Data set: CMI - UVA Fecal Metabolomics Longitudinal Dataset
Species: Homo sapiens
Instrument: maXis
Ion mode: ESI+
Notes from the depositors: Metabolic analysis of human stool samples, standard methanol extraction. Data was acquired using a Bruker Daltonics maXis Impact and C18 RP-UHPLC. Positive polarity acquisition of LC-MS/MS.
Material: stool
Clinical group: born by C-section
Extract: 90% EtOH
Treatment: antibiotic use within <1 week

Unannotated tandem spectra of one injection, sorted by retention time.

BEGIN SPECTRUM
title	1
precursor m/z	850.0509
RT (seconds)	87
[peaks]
115.0305|48
125.9920|41
155.9897|44
166.8665|61
175.9866|85
199.1026|45
212.9176|89
212.9350|58
227.9218|125
236.9555|41
245.0746|40
245.9357|84
246.9196|63
250.9143|40
264.9575|49
299.9287|73
312.9669|49
320.9157|40
324.9113|45
334.0343|49
357.9157|43
363.9988|58
408.4849|70
431.4185|53
451.9490|72
556.9849|44
563.9576|49
563.9916|50
570.4941|49
635.9477|60
675.9852|295
696.0082|43
807.9988|1000
808.8859|43
809.0101|208
850.0524|78
END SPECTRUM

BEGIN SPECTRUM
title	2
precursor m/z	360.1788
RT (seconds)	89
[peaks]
105.0326|661
106.0361|32
117.0666|48
134.0235|52
143.1163|43
151.0472|42
156.8916|31
163.0754|1000
164.0809|112
165.0815|103
165.9684|55
214.0943|35
214.9113|45
215.0376|29
215.0588|27
221.1134|54
226.9004|57
229.1250|65
236.0452|55
243.0533|65
251.9766|32
262.1183|32
270.1025|43
273.0999|42
279.1712|45
281.2334|42
290.0903|28
313.2009|37
315.2020|45
315.8846|32
316.8935|22
316.9969|39
318.9623|42
331.1544|29
331.2014|48
END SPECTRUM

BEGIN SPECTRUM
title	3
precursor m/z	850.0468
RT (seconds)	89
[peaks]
131.9534|45
134.1383|46
166.9565|47
167.9411|68
173.9574|52
182.9780|43
210.9211|58
227.9281|128
228.9104|46
230.9297|43
236.9564|55
245.9352|56
248.9161|54
255.9870|46
319.9302|56
337.9512|45
346.9769|41
470.2936|67
478.9335|43
518.9811|39
543.9492|60
547.9658|44
548.2242|58
563.9801|46
656.9742|45
675.9760|155
695.9902|61
753.5387|52
807.8382|49
807.8861|80
808.0043|1000
809.0040|176
809.9415|42
810.0020|44
810.0518|59
850.0427|97
END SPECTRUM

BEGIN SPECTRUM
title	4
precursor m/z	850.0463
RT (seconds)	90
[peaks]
116.0293|36
144.9496|33
164.9636|45
173.9904|34
188.9220|35
208.8397|37
210.9317|37
212.8996|34
221.9484|33
225.9249|46
226.9768|40
227.9263|143
228.9156|58
234.9122|43
236.9609|64
237.9814|37
245.9388|167
249.8991|62
260.9474|33
299.9262|93
346.9514|37
359.9488|39
388.9820|37
523.8268|38
524.9866|36
564.9828|47
583.9753|43
604.9514|36
627.5117|34
655.9764|70
675.9361|35
675.9841|135
676.9815|91
733.6844|49
808.0008|1000
809.0129|152
END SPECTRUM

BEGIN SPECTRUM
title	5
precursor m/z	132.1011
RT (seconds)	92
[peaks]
75.0128|67
81.9493|21
84.9574|86
86.0955|1000
87.1013|63
97.0339|75
97.9355|57
98.9726|76
112.9553|54
117.0615|92
132.1033|247
END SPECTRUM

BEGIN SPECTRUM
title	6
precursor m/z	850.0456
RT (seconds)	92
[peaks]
129.9421|41
166.0309|36
175.9888|37
193.0193|58
194.9834|39
197.0092|39
227.9264|126
229.9234|40
245.9124|40
245.9369|93
245.9710|42
248.9137|100
249.8948|40
252.8076|41
269.9386|37
273.0172|47
320.9315|38
323.9841|42
325.0061|50
327.9753|50
340.9349|43
355.9116|39
359.9613|51
410.8379|47
427.9698|46
460.9909|40
543.9663|45
655.9899|43
675.9758|160
699.5112|38
807.9117|80
807.9991|1000
808.5734|43
809.0020|214
836.2407|54
850.0471|90
END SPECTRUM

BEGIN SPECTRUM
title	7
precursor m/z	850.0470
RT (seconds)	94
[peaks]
153.0005|32
160.9935|29
162.9607|32
174.9474|32
185.9557|36
194.0020|38
200.0003|33
210.9635|41
212.9181|95
224.8801|37
225.9272|44
227.9267|146
229.9239|40
230.9344|30
234.9646|36
243.9391|38
245.9400|120
247.0053|45
247.9305|43
291.9362|32
294.9180|31
299.9279|51
306.9616|31
320.9345|39
429.9499|40
443.0722|33
449.9897|36
471.9583|42
555.1093|34
629.2954|30
655.9802|38
675.9673|79
693.9893|44
808.0034|1000
808.8846|34
809.0065|100
END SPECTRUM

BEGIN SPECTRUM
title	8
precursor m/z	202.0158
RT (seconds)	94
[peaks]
84.9583|433
90.9481|186
97.9682|372
100.9318|349
112.9940|45
113.9651|179
118.9415|1000
125.0622|99
126.0534|80
128.0231|196
129.0251|119
132.9768|269
133.9767|125
136.9534|279
137.9307|115
141.9596|683
142.0850|70
142.9382|115
142.9788|96
144.0454|128
145.0701|103
151.0024|128
156.1345|93
159.9666|635
161.0126|276
162.0051|96
162.9654|138
165.0451|131
167.9140|58
169.0900|93
173.0186|96
175.0251|96
176.0298|141
177.9785|67
185.0116|64
END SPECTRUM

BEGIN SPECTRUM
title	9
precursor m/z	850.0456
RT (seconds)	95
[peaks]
154.9951|86
165.9443|81
174.9383|58
190.9000|40
190.9509|112
215.0513|53
226.9052|55
228.9104|80
245.9351|173
246.9197|70
282.9610|52
299.9393|52
319.9375|75
320.9204|42
340.9315|39
359.9579|47
374.9709|60
381.8754|56
420.9584|39
451.9591|41
469.9504|40
526.4514|82
543.9552|42
563.9725|120
594.5579|52
601.2158|46
650.9600|52
675.9875|91
760.9694|39
790.8998|57
798.8073|43
807.8517|39
807.9993|1000
809.0068|188
837.9732|55
838.9078|40
END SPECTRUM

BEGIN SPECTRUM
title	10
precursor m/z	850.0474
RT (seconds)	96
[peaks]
106.9668|38
124.9821|38
125.9905|57
153.9859|40
162.9617|49
166.9516|36
185.9484|64
210.9211|41
227.9291|125
228.9124|86
236.9695|40
245.9354|161
246.9221|161
269.9427|36
277.9503|39
298.9295|39
311.3578|40
319.9219|38
322.9200|58
366.8029|52
368.9835|47
407.8944|42
410.0293|49
412.4112|52
465.9691|45
507.4517|45
511.9388|39
512.8416|47
576.3983|51
643.4412|50
675.9883|165
688.8470|45
807.8990|57
808.0017|1000
809.0126|190
850.0428|160
END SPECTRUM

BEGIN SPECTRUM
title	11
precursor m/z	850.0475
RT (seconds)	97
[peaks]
112.1418|30
159.0651|31
165.9507|36
210.9604|36
212.9161|53
225.0803|30
225.9234|31
227.9234|82
230.9244|64
232.9250|33
243.9442|67
245.9362|102
248.9156|50
249.9049|36
250.9098|43
328.9590|31
334.0340|39
348.9761|31
374.0184|39
395.9365|30
407.0253|43
431.9573|52
434.9136|41
451.9492|42
471.9449|50
472.9471|57
504.1248|31
540.0038|46
543.9670|86
577.0289|43
635.9722|47
665.8669|39
675.9733|122
693.9688|55
807.9949|1000
808.9950|131
END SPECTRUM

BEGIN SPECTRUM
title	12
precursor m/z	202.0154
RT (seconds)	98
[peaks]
75.0427|126
84.9627|556
85.9646|157
96.9752|148
97.9693|928
98.9693|148
102.9344|188
105.9838|179
111.0785|188
113.9686|139
114.0281|215
118.9419|1000
122.9402|152
131.9719|121
136.9559|462
141.9630|278
142.9652|130
143.0897|179
147.0298|242
147.1087|157
147.9577|152
150.9919|170
154.9626|135
156.0197|126
156.1336|161
158.1275|157
159.9729|605
160.9657|126
161.0158|256
161.9685|157
174.1297|126
178.0087|135
181.0344|175
182.8948|130
187.0915|144
194.0434|206
END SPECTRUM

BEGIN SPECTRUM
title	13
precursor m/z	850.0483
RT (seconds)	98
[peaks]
95.0115|49
132.9922|51
149.9567|51
156.8441|55
175.9852|63
185.9446|69
193.9982|61
210.9158|91
217.9661|47
227.9109|49
228.9123|80
241.9403|49
244.9447|53
245.9349|99
248.9166|71
250.9138|51
264.9289|56
292.0266|60
299.9315|53
316.0342|49
339.0156|47
339.9417|53
387.9945|68
390.9726|47
488.9924|48
544.9835|55
563.9691|48
639.5150|57
643.9875|85
646.4472|52
655.9664|56
675.9831|141
768.7827|53
807.9957|1000
808.9955|136
809.9952|72
END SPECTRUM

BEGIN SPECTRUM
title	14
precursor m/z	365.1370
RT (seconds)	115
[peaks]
98.9615|51
102.0541|53
137.9803|23
140.0739|38
147.0699|53
148.9018|56
159.0016|53
167.8282|71
174.0536|54
174.8778|53
175.1263|36
186.1494|69
192.9845|43
199.0417|59
237.0343|51
244.8274|35
249.0422|64
275.1538|53
276.9455|54
277.1109|43
289.0538|89
306.1117|49
312.0420|44
317.0447|28
329.1761|43
335.9726|36
338.2139|48
339.2230|31
348.1216|58
365.1369|1000
END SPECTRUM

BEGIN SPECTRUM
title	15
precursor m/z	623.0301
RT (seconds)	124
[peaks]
125.9897|348
164.9568|396
185.9478|209
191.9573|287
210.9153|222
223.9334|235
228.9079|326
229.9254|387
232.9025|209
243.9419|300
244.9418|283
245.9353|844
246.9185|339
247.9295|457
248.9185|357
250.9136|344
250.9722|209
252.9350|231
262.9169|209
267.9380|231
269.9333|413
287.9438|204
289.9631|204
290.9259|270
294.9383|317
331.9503|609
332.9441|326
370.0124|204
393.9672|596
395.9633|383
413.9770|739
475.9975|278
477.9868|270
540.0062|661
558.0261|339
623.0365|1000
END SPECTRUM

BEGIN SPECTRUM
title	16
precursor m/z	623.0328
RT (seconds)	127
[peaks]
126.9636|150
131.9568|264
149.9484|161
186.9606|264
230.9307|221
245.9441|282
247.9350|196
248.9714|179
253.9441|254
267.9400|329
269.9370|300
274.9298|275
285.9629|232
288.9311|189
289.9434|482
290.0038|204
290.9295|318
309.9470|396
331.9544|382
337.1124|200
352.9520|189
353.9526|432
373.9745|225
393.9666|414
413.9731|507
414.9454|254
455.9290|193
455.9824|186
475.9942|579
477.9924|421
495.9875|186
539.9833|186
540.0237|157
550.9957|161
558.0237|586
623.0354|1000
END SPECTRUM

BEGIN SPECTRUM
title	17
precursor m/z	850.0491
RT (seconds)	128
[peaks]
149.0595|49
155.9804|51
161.9453|48
167.9753|55
182.9671|57
183.9539|90
212.9158|117
225.9313|100
227.9289|118
228.9087|190
243.9401|63
246.9221|78
248.9107|79
254.9686|60
265.9957|51
276.9793|69
277.9414|55
319.9395|81
329.9799|70
339.0173|49
350.8474|48
399.8805|48
451.9469|61
457.2138|52
516.8583|57
637.9431|82
670.6683|57
675.9817|283
676.9724|58
677.9991|49
693.5209|49
693.9719|63
696.9844|51
808.0032|1000
809.0012|234
850.0575|127
END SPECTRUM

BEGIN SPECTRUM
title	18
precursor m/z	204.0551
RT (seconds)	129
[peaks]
83.9759|45
84.9583|1000
86.0946|57
105.0343|89
111.0465|55
120.9802|80
136.9567|89
137.9399|68
143.0012|91
143.9730|66
145.0174|76
150.0748|87
155.0338|123
160.9087|74
163.0325|108
163.9716|49
164.0363|53
168.0759|85
168.9997|30
169.1124|62
172.9971|57
174.0081|135
174.9774|47
179.0024|25
181.9509|74
186.1205|80
END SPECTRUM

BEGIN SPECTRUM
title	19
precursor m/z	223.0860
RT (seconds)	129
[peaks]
82.9784|118
91.0531|99
95.9746|99
107.0471|89
115.0050|112
119.9931|115
120.0503|122
120.9416|138
121.1023|89
129.0674|128
133.0660|82
145.0484|102
156.9992|92
158.0998|151
176.1080|1000
179.0003|105
181.0370|92
181.1342|109
194.9475|164
195.0810|155
197.0146|125
201.0572|76
207.0254|86
215.0229|115
223.0887|227
END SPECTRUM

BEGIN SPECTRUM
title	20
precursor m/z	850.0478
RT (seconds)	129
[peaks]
154.9946|67
185.9474|67
212.8859|37
212.9187|54
214.9084|49
227.9201|90
229.9232|37
245.9430|81
259.9622|44
260.9387|39
263.9531|42
291.9343|40
295.9701|39
297.9422|35
299.9324|56
342.3774|35
374.0428|35
377.3988|45
388.3203|38
461.5185|51
480.9678|50
481.0019|41
491.9420|42
628.9769|39
652.3986|36
675.9297|48
675.9800|141
689.4484|41
706.9533|45
718.3925|35
806.3575|58
808.0031|1000
808.9962|206
810.0118|51
835.5121|53
850.0417|80
END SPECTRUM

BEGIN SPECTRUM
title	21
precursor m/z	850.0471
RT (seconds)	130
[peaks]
129.9458|64
200.9865|74
202.1035|56
203.9319|64
228.9119|69
245.9331|302
246.9198|163
247.9279|59
248.9203|88
285.0644|66
299.8923|56
299.9346|64
315.9402|58
337.9461|62
359.9465|66
391.9498|59
402.9460|58
418.3708|62
441.9977|54
442.9654|72
483.0275|83
543.9626|56
573.7067|58
589.8459|59
653.4100|58
655.9934|64
656.9448|56
675.9853|134
676.9655|83
694.0316|70
766.0006|64
807.9094|70
808.0026|1000
809.0020|224
835.1623|69
850.0444|115
END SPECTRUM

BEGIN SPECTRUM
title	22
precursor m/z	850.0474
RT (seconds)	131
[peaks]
152.8489|53
153.0059|69
167.9375|41
173.9915|42
183.9540|36
185.9490|41
197.9749|36
207.9248|52
227.9215|53
228.9146|54
232.9173|40
236.9520|91
244.9197|37
245.9369|101
247.9026|48
282.0485|52
299.9209|60
317.9424|74
319.9290|59
338.1194|49
369.0616|48
370.9924|42
375.9728|44
432.9379|41
493.9580|42
500.7692|49
533.5370|39
563.9714|58
617.9904|36
635.9653|61
675.6268|78
675.9898|85
807.8013|68
808.0027|1000
809.0007|176
850.0425|108
END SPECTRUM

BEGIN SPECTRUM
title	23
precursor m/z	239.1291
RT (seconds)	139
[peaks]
99.0886|146
102.0578|169
105.0337|815
108.0422|146
125.0806|98
130.0490|154
148.9742|126
163.0454|55
163.0764|1000
164.0841|138
172.2194|75
174.9824|134
178.0890|138
182.0827|110
182.9973|193
186.8291|118
188.1032|91
194.9464|165
195.1254|181
196.9164|83
216.0551|138
220.9608|94
END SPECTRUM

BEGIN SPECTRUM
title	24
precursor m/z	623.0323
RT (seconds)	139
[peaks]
103.0042|134
120.9951|157
186.9608|137
188.9787|231
210.9202|164
212.9213|207
226.9090|191
227.9828|147
229.9194|361
243.9384|294
244.9271|408
245.9366|974
246.9174|167
247.9333|565
248.9193|301
254.9311|355
287.9416|144
288.0034|157
289.9490|231
290.9524|157
311.9517|304
323.1533|161
329.9571|137
334.9286|191
353.9687|201
373.8209|144
373.9625|214
393.9658|391
413.9772|217
470.5482|137
475.9923|589
477.9786|187
518.4275|137
540.0057|251
621.4904|181
623.0355|1000
END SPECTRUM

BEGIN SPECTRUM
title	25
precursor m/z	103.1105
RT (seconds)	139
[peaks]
84.9604|1000
86.8214|49
88.5235|170
END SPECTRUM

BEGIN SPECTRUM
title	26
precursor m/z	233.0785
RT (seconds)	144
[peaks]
84.9593|156
97.9909|50
100.9427|45
104.8812|44
105.0339|124
105.0743|54
113.0596|45
125.9856|29
132.1435|62
142.1002|29
143.9968|98
144.9448|34
145.0144|54
146.9881|51
155.0366|62
155.0674|50
159.0004|54
160.9793|32
162.0015|66
162.9651|56
163.0311|88
166.9815|32
179.0032|112
181.0428|123
188.0277|50
189.9963|56
190.9587|44
197.1697|34
204.0239|69
208.9655|54
215.0275|56
215.0918|44
218.0777|51
223.0470|52
230.0775|62
233.0801|1000
END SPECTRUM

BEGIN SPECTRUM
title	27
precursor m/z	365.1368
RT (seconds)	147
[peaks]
114.0826|75
134.8786|126
135.0107|38
135.0776|70
145.0798|65
154.0558|95
156.9980|90
158.0645|93
161.0844|95
165.0371|63
167.0057|53
167.0632|73
173.0478|63
174.0213|60
186.9453|60
197.0494|75
218.0478|113
229.0710|33
235.0863|90
243.1070|153
244.0256|73
244.9991|78
276.0256|78
278.0837|58
292.1352|75
298.9996|98
303.0215|75
306.3712|85
327.0877|70
327.1613|40
341.1276|70
344.0741|78
350.9909|65
365.1384|1000
END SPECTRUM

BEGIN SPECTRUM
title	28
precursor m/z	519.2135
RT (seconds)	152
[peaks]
116.0721|24
117.0565|66
118.0644|157
130.0643|48
132.0817|81
138.0561|24
142.0637|26
144.0802|167
145.0808|25
146.0603|439
159.0932|94
170.0590|37
188.0706|1000
189.0730|185
205.0979|672
206.1000|66
254.0626|33
265.1434|20
279.1308|28
293.6766|23
328.0789|22
337.1140|45
357.1598|20
454.1609|25
END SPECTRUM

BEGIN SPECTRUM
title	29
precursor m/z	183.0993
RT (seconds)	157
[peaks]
80.0473|38
80.9455|45
84.0817|47
88.0447|35
90.9518|68
95.0449|40
97.1022|48
97.9661|223
99.0437|40
99.9710|33
105.0338|41
105.0877|46
109.0534|43
113.9628|115
115.9758|103
118.9435|42
122.0921|36
123.1200|33
136.0823|34
138.0576|38
138.8393|54
140.0765|40
140.9845|45
141.9327|42
141.9587|83
143.9737|41
155.9740|39
159.9686|163
161.0123|34
162.1322|67
163.1260|41
164.0702|54
165.0498|64
165.1027|47
165.1252|47
183.0997|1000
END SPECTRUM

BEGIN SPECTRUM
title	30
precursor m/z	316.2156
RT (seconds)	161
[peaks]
77.0383|29
85.0305|27
86.0951|67
88.0408|33
105.0332|299
109.0658|24
127.0572|26
130.0497|23
149.0589|1000
150.0626|221
159.1111|25
171.1487|27
185.0842|25
193.1417|32
199.1788|25
216.1333|22
255.1087|23
282.1699|37
300.1784|34
314.1857|30
END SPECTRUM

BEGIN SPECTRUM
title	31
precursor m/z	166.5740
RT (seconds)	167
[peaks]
79.0441|331
84.9214|331
84.9586|609
92.0000|451
95.0846|293
96.9264|271
97.0618|331
99.0439|301
107.0834|639
111.0440|609
116.0497|767
121.0864|293
123.0440|346
123.0798|977
125.0524|429
127.8751|421
133.0229|406
134.0377|542
135.0477|1000
136.0564|639
144.0069|293
155.0049|278
155.0636|451
158.0379|278
160.0431|293
163.0650|647
END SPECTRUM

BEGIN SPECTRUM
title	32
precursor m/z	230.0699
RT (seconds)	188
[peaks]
77.0384|86
95.0498|26
100.9895|28
105.0331|1000
106.0360|185
117.0001|46
119.0014|21
145.0173|76
149.0597|270
150.0621|237
151.0661|22
160.9920|189
163.0280|86
179.0021|184
181.0377|75
197.0122|215
198.0165|36
207.0555|135
212.0997|35
215.0238|166
225.0650|91
230.0704|291
END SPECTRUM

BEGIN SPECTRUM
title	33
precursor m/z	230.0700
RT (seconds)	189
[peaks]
77.0397|91
86.0954|26
95.0490|26
96.0504|25
100.9899|49
105.0328|1000
106.0371|167
107.0495|31
109.0614|29
109.0998|29
110.0664|29
117.0012|44
118.0002|27
131.0752|36
145.0165|31
149.0607|201
150.0623|356
151.0635|32
156.0396|34
156.0712|35
160.9919|183
163.0265|42
165.9962|57
179.0001|172
181.0345|69
184.0016|32
195.1041|30
197.0132|273
198.0204|48
199.1472|29
207.0502|78
211.0804|47
215.0224|251
216.0310|102
225.0666|119
230.0711|260
END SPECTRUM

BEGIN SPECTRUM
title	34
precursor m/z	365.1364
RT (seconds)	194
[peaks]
79.0525|61
83.0823|99
84.0793|60
94.0746|51
95.0867|134
105.0336|72
107.0855|74
109.1040|67
125.0927|101
127.1139|70
142.0565|89
145.0654|48
155.1079|63
163.1196|53
165.0625|48
165.0927|79
167.0742|65
181.0889|77
193.1041|48
198.1172|111
215.2211|56
217.1424|70
232.1707|63
247.0826|80
248.0806|52
249.1166|57
251.1206|67
265.0939|105
287.1299|52
291.2029|53
293.2128|56
345.2310|101
346.2477|58
363.1802|196
363.2113|114
365.1364|1000
END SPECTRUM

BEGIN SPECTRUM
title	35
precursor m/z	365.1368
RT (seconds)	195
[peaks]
97.0674|44
97.0994|68
100.0509|41
109.1014|106
123.0431|65
125.0963|150
135.0818|49
144.1117|51
149.0673|45
166.1006|47
183.0972|107
186.0894|56
198.1100|62
203.1236|55
209.1028|42
209.1299|50
217.1420|69
221.1063|55
223.1243|55
225.1178|53
226.1147|43
249.1047|84
259.1184|52
265.1002|102
266.0971|42
275.1996|43
282.0901|69
306.1423|54
307.1441|56
309.2050|54
345.2323|83
348.2411|44
349.2548|44
363.1840|83
363.2146|77
365.1389|1000
END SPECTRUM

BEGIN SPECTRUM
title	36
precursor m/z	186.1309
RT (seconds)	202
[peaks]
75.0258|174
76.0263|78
83.0866|52
84.9585|78
85.0277|96
89.0402|66
93.0681|66
99.0587|72
100.0603|70
111.0797|70
115.0737|68
118.0630|84
122.1031|76
125.0977|58
127.0944|333
129.0570|94
132.9599|62
141.1257|50
141.9557|56
143.9959|64
144.0621|100
145.1043|126
145.9295|70
150.9703|72
151.0769|76
157.9688|82
161.0263|82
161.0968|50
163.1152|1000
164.1165|102
166.9812|68
167.0801|86
169.1203|76
174.9935|62
176.0680|80
186.1284|56
END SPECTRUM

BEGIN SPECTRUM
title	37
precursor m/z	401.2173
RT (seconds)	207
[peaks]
83.0846|291
89.0588|108
99.0452|183
105.0351|139
107.0502|72
107.0863|114
111.0770|97
121.0611|151
125.0942|281
131.0503|77
139.0716|97
145.1026|76
149.0598|689
162.0653|86
163.0771|117
171.0975|103
173.1192|79
175.0976|122
188.0870|82
189.1120|165
227.1274|411
266.1996|89
269.7099|76
285.1124|86
347.2213|140
349.2488|103
363.2605|99
365.1911|74
383.1660|82
383.2467|109
384.3146|92
397.1216|74
399.1589|86
399.2210|79
399.2687|111
401.2219|1000
END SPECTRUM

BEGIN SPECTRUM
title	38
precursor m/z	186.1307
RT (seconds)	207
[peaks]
75.0255|98
79.0239|263
81.0192|117
83.0832|86
84.9584|270
85.0427|140
89.0368|70
95.0688|111
96.9962|89
105.0347|98
106.0390|114
109.0652|89
112.0196|175
114.9554|111
115.1053|111
115.9474|98
117.9799|206
125.0253|111
127.0771|83
127.0950|302
128.1024|89
128.9500|111
134.9622|95
134.9952|127
145.1018|441
163.1146|1000
164.0591|48
172.0733|124
181.0379|60
181.1230|111
183.0775|206
186.1317|124
END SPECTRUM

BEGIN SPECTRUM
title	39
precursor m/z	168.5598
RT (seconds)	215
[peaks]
77.0175|89
77.0370|123
79.0446|57
84.9605|64
84.9928|59
94.0547|40
95.0469|34
96.0452|62
100.9912|64
105.0345|1000
106.0354|114
106.9111|28
110.9718|59
112.9904|312
124.0446|45
126.0453|80
128.9660|95
130.9789|59
133.0181|163
148.9910|38
151.0334|205
155.0390|51
165.0211|53
165.9892|57
166.0573|328
END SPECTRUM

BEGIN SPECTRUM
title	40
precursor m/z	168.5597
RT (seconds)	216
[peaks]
77.0224|34
77.0380|162
82.0751|59
84.9602|112
86.0967|33
96.9941|133
99.9868|56
105.0325|1000
107.0362|47
108.0797|52
109.0288|46
112.9917|93
114.0915|39
122.0850|57
123.0811|42
126.0265|65
130.9986|50
133.0193|57
140.0502|46
148.0478|67
151.0712|46
157.0554|57
165.0066|49
166.0550|118
END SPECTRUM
